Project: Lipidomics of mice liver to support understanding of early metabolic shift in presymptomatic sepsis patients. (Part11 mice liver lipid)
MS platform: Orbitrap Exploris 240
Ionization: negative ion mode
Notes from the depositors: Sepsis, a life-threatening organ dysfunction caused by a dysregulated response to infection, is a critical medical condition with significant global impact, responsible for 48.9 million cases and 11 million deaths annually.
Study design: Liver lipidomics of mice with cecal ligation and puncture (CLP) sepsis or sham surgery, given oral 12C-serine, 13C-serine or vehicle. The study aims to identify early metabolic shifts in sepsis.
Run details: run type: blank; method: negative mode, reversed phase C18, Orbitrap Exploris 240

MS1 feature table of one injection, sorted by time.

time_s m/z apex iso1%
813 361.889 2.8e4 -
814 290.873 5.1e4 -
814 582.814 4.0e4 -
815 526.850 3.2e4 -
815 482.869 3.1e4 -
815 278.829 2.8e4 -
815 384.861 2.5e4 -
815 208.977 4.0e4 -
815 692.782 3.9e4 -
815 554.869 3.0e4 -
815 365.140 2.5e4 -
816 1173.289 5.6e4 -
816 218.817 3.0e4 -
816 764.782 2.8e4 -
817 495.220 4.2e4 -
817 488.819 3.0e4 -
817 227.496 2.9e4 -
817 414.882 2.5e4 -
817 315.041 2.9e4 -
818 622.856 4.9e4 -
818 788.772 3.2e4 -
818 512.166 2.8e4 -
818 469.870 2.7e4 -
818 594.841 3.4e4 -
819 221.889 2.8e4 -
819 320.875 2.4e4 -
820 305.936 2.9e4 -
820 300.004 2.8e4 -
820 696.793 2.8e4 -
820 440.909 2.6e4 -
820 455.864 2.6e4 -
821 610.560 2.7e4 -
822 385.879 5.5e4 -
822 650.799 3.7e4 -
822 760.770 2.7e4 -
824 484.867 2.9e4 -
824 295.955 2.6e4 -
825 515.897 2.6e4 -
825 312.875 2.6e4 -
825 458.863 2.5e4 -
